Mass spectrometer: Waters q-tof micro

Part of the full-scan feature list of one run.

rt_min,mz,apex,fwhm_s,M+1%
9.51,239.149,1.5e3,10,-
9.52,1077.979,9.6e3,3,75
9.52,1115.054,2.3e3,2,-
9.53,1068.936,2.2e3,3,59
9.54,1047.007,1.2e4,3,72
9.54,1067.937,3.8e3,3,-
9.54,1152.074,2.1e3,8,-
9.54,1051.962,4.7e3,3,87
9.55,1177.088,2.2e3,3,-
9.56,1178.089,1.8e3,3,-
9.57,935.802,3.8e3,3,55
9.57,962.821,2.5e3,2,-
9.57,1113.050,2.5e3,3,-
9.57,919.827,4.1e3,3,64
9.57,940.886,1.2e4,2,84
9.57,945.841,2.9e3,3,85
9.57,867.795,2.1e3,3,-
9.58,862.839,8.1e3,2,68
9.58,1020.992,4.8e3,1,69
9.58,893.811,3.8e3,2,66
9.58,961.819,3.1e3,3,-
9.58,1089.039,1.6e3,2,-
9.58,966.901,6.1e3,2,77
9.58,909.784,3.5e3,3,75
9.58,1114.051,2.7e3,7,-
9.58,722.514,2.0e3,10,-
9.58,326.380,1.7e3,6,-
9.59,195.126,1.5e3,2,-
9.59,1087.039,3.8e3,3,89
9.59,968.912,2.0e3,1,-
9.59,883.767,1.9e3,3,50
9.59,430.914,1.7e3,18,-
9.59,841.775,2.2e3,2,58
9.60,836.822,6.1e3,2,70
9.60,338.343,4.2e3,9,-
9.60,857.751,2.7e3,2,-
9.60,1061.016,2.0e3,2,106
9.61,722.509,1.9e3,5,57
9.62,301.141,1.7e3,7,-
9.62,181.035,1.7e3,12,-
9.62,722.528,1.5e3,2,-
9.63,1158.046,1.6e3,4,-
9.63,1174.023,1.4e3,3,-
9.64,1147.996,4.5e3,3,77
9.64,1153.082,3.1e3,5,90
9.64,1168.092,1.4e3,2,-
9.64,1132.025,5.2e3,2,78
9.65,1150.004,1.8e3,3,-
9.66,1106.011,7.4e3,3,75
9.66,1121.985,5.4e3,3,72
9.66,1142.064,1.6e3,2,-
9.68,1075.039,1.0e4,3,75
9.68,1079.993,4.9e3,2,75
9.68,1095.970,3.8e3,3,83
9.69,1116.073,1.4e3,2,91
9.71,362.925,1.5e3,7,-
9.73,1049.026,1.9e3,2,65
9.73,942.900,2.2e3,3,93
9.73,1115.061,1.6e3,2,-
9.73,1049.011,1.5e3,1,62
9.73,301.143,1.5e3,4,-
9.74,890.871,9.3e3,3,68
9.74,895.823,2.3e3,3,78
9.74,896.835,2.1e3,2,28
9.74,968.921,2.1e3,3,69
9.74,937.814,1.5e3,3,-
9.74,911.800,2.7e3,3,-
9.74,1059.042,2.0e3,3,77
9.75,916.886,4.4e3,3,71
9.75,301.140,1.8e3,6,15
9.76,869.811,4.8e3,2,53
9.76,1034.022,1.5e3,1,71
9.76,885.787,4.6e3,2,58
9.76,1033.032,3.1e3,2,-
9.76,161.133,1.4e3,2,-
9.76,1160.058,1.8e3,4,-
9.76,1037.983,1.4e3,1,86
9.77,1156.106,5.0e3,2,-
9.77,1181.121,1.7e3,2,-
9.78,1155.104,4.2e3,3,-
9.79,1157.109,1.9e3,3,-
9.80,1129.089,7.6e3,3,83
9.80,1134.041,2.9e3,3,91
9.80,1150.017,2.6e3,3,86
9.81,1108.026,2.0e3,3,82
9.81,362.930,1.6e3,6,-
9.82,1103.071,5.0e3,3,81
9.82,1135.039,1.4e3,1,-
9.84,181.036,1.7e3,6,-
9.87,301.142,2.1e3,9,19
9.89,918.901,3.5e3,3,61
9.89,939.835,1.7e3,3,70
9.90,1061.063,3.0e3,2,66
9.90,1066.017,1.7e3,2,73
9.90,430.924,1.4e3,1,-
9.91,1183.137,1.5e3,3,79
9.92,892.889,1.0e4,2,66
9.92,301.139,1.7e3,2,19
9.92,913.816,4.3e3,3,56
9.92,897.839,2.6e3,2,85
9.92,179.036,2.4e3,15,-
9.93,1157.119,2.6e3,3,83
9.94,1131.113,2.0e3,3,-
9.95,239.149,1.4e3,9,-
